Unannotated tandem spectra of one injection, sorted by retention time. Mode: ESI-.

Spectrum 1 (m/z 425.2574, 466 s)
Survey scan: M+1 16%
[425.258,999]

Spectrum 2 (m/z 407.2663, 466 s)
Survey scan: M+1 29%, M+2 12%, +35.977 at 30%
[363.284,68]
[389.254,999]
[390.255,132]
[391.235,58]
[407.270,203]

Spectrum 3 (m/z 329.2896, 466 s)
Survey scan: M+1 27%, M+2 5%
[204.968,14]
[311.278,113]
[312.282,16]
[313.256,65]
[329.288,999]

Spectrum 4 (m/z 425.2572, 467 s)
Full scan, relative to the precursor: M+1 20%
[365.170,161]
[425.258,999]

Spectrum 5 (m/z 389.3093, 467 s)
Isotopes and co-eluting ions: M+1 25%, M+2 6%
[226.986,999]

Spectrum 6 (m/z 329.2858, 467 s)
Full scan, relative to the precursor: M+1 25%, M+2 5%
[178.961,12]
[311.278,59]
[312.278,18]
[313.256,62]
[314.262,29]
[329.288,999]

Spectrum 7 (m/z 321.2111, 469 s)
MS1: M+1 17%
[221.070,178]
[321.208,999]

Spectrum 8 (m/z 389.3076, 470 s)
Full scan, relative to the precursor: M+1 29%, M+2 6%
[206.951,999]

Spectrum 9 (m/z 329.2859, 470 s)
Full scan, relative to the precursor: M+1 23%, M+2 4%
[288.886,23]
[295.245,18]
[311.277,112]
[313.256,96]
[314.259,26]
[329.288,999]

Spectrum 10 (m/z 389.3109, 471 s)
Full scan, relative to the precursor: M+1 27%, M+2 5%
[262.994,880]
[329.289,999]

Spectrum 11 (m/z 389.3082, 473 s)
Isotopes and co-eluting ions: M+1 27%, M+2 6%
[329.287,999]

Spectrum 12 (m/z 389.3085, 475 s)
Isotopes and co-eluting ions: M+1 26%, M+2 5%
[188.939,814]
[328.174,999]
[329.286,906]

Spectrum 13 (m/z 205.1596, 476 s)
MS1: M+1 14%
[205.160,999]

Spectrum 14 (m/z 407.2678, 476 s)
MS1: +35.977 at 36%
[152.968,93]
[342.388,102]
[389.254,999]
[389.287,77]
[390.257,418]
[407.267,322]

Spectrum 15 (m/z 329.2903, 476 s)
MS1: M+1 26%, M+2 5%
[137.836,14]
[195.149,10]
[311.277,77]
[312.282,28]
[313.251,32]
[313.261,20]
[314.257,13]
[329.288,999]

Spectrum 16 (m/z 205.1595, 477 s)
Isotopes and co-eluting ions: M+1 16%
[145.718,52]
[205.159,999]

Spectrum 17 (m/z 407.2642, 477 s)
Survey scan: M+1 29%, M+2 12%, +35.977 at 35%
[389.254,999]
[390.241,107]
[390.261,216]
[391.256,77]
[407.261,250]

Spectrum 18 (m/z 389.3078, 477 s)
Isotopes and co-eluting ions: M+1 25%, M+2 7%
[347.275,999]

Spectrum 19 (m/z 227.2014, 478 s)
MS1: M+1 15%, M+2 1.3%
[122.967,83]
[227.201,999]

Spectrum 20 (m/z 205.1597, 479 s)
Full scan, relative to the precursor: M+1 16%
[205.159,999]

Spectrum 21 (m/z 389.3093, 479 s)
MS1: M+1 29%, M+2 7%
[329.284,999]
[330.294,458]

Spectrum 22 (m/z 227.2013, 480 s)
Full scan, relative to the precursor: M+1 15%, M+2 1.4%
[227.202,999]

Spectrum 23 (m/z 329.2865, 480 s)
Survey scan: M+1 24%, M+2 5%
[158.077,13]
[273.748,12]
[311.277,74]
[312.278,31]
[313.256,90]
[314.258,18]
[329.287,999]

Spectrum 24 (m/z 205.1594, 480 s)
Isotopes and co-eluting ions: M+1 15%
[189.130,64]
[205.159,999]

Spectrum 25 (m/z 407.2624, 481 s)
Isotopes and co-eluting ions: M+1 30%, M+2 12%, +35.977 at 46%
[152.970,166]
[388.273,84]
[389.253,999]
[390.255,554]
[391.235,151]
[391.252,121]
[407.264,604]

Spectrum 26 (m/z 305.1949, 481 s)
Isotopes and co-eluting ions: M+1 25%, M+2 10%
[188.937,201]
[219.089,999]
[220.089,486]
[289.168,433]
[290.168,370]
[305.199,930]

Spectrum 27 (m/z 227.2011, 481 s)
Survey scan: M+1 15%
[188.939,78]
[227.202,999]

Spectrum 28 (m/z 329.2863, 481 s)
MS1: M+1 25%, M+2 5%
[103.021,11]
[228.202,10]
[246.898,12]
[265.763,13]
[296.248,10]
[311.278,75]
[312.281,36]
[313.256,62]
[314.257,18]
[329.287,999]

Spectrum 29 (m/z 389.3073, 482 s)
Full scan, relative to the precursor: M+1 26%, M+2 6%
[329.288,999]

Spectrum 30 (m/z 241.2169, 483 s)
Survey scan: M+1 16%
[241.217,999]

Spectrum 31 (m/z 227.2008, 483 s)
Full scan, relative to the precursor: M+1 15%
[188.492,89]
[227.201,999]

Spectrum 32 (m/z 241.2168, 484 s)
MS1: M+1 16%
[241.217,999]

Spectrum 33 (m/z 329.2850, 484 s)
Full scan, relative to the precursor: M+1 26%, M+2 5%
[168.168,12]
[228.931,17]
[246.899,21]
[269.248,10]
[311.275,81]
[312.282,24]
[313.256,109]
[314.257,40]
[329.287,999]

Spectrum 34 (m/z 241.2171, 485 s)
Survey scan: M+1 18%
[241.217,999]

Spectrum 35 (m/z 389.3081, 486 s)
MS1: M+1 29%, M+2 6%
[330.284,999]

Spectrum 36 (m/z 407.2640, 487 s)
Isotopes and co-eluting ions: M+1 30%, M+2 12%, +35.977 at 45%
[387.270,51]
[389.254,999]
[390.255,362]
[407.262,252]

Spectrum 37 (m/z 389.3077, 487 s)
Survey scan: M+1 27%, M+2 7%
[329.286,999]

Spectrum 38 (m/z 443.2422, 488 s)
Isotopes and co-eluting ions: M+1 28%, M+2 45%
[112.986,796]
[365.167,999]

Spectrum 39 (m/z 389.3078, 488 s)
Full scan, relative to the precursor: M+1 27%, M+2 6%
[329.280,548]
[329.287,999]

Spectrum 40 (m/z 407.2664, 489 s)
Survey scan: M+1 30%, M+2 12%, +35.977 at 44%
[152.966,66]
[288.684,38]
[389.255,999]
[390.259,393]
[391.216,43]
[391.250,43]
[407.263,277]

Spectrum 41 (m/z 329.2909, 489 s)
[220.087,11]
[236.106,12]
[311.277,65]
[312.279,19]
[313.257,82]
[314.254,9]
[329.288,999]

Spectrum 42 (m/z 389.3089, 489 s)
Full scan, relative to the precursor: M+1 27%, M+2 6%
[198.917,783]
[329.284,999]

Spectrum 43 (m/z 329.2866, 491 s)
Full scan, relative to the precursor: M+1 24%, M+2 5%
[229.034,9]
[264.295,11]
[295.243,9]
[311.279,74]
[313.255,73]
[314.253,14]
[320.189,11]
[329.287,999]

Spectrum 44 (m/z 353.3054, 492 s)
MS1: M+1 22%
[353.305,999]
[353.342,168]

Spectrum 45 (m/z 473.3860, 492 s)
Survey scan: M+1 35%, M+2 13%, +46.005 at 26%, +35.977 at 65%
[387.274,160]
[473.383,999]

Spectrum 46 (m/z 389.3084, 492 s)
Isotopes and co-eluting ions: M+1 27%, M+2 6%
[306.192,348]
[329.286,919]
[330.290,999]

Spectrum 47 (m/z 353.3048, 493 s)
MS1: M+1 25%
[353.304,999]

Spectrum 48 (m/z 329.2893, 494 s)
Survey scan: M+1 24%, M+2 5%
[161.049,7]
[295.250,10]
[311.277,50]
[312.280,14]
[312.293,7]
[313.255,49]
[314.262,21]
[318.853,8]
[329.287,999]

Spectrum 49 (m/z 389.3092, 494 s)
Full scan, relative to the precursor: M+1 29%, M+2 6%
[329.282,999]

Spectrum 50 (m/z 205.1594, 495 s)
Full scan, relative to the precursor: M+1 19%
[189.128,33]
[205.160,999]

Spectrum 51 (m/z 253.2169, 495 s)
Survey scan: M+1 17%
[172.962,630]
[253.214,999]

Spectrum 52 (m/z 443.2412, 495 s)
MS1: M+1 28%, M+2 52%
[112.987,999]

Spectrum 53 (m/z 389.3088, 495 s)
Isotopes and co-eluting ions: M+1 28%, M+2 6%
[327.176,999]
[329.289,850]

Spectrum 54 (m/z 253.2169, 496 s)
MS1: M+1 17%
[253.218,999]

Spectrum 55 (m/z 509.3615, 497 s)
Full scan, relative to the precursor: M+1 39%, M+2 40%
[429.250,999]

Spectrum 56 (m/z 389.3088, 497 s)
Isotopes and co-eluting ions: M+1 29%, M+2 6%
[329.289,999]

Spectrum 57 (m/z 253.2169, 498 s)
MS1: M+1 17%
[253.217,999]

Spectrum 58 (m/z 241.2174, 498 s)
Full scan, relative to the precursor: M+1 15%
[222.066,264]
[241.217,999]

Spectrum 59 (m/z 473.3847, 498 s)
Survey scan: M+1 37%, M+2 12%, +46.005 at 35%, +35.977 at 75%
[387.273,101]
[389.267,65]
[473.385,999]

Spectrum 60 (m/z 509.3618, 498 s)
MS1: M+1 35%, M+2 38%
[429.240,976]
[448.249,999]

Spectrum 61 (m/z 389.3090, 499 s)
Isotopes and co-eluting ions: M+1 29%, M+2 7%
[329.288,999]

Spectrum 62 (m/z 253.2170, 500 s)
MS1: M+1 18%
[235.206,60]
[253.217,999]

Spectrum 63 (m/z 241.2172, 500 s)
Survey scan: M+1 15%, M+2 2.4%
[241.217,999]

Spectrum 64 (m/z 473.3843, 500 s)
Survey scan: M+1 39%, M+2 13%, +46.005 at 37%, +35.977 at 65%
[219.087,135]
[387.308,59]
[429.234,61]
[457.349,102]
[473.383,999]

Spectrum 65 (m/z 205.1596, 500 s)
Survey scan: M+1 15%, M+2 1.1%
[189.127,64]
[205.160,999]

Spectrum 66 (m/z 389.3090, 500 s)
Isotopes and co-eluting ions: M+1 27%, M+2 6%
[329.282,999]

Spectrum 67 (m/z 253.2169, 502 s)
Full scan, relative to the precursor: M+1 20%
[130.989,49]
[253.216,999]

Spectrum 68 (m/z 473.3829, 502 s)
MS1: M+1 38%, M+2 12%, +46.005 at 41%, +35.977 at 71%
[219.089,126]
[387.278,70]
[429.232,82]
[457.355,88]
[473.385,999]

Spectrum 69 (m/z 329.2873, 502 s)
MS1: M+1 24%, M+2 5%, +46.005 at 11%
[188.940,6]
[246.897,7]
[283.260,6]
[311.278,76]
[312.280,9]
[313.257,61]
[314.258,7]
[329.288,999]

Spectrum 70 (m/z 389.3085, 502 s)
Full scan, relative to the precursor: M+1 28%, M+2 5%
[286.210,728]
[327.182,856]
[329.287,671]
[330.289,999]

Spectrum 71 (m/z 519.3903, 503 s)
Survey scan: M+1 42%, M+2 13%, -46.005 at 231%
[112.983,423]
[473.381,999]

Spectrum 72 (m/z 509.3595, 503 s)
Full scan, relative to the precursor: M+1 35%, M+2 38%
[509.259,999]

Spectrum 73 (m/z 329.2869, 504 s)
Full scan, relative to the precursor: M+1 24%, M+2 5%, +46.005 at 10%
[188.940,7]
[295.248,8]
[311.277,65]
[312.278,21]
[313.256,78]
[314.263,13]
[315.258,6]
[329.288,999]

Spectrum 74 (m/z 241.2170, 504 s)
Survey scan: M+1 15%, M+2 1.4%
[166.303,275]
[241.216,999]

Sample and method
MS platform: Bruker timsTOF
Run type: blank
Dataset: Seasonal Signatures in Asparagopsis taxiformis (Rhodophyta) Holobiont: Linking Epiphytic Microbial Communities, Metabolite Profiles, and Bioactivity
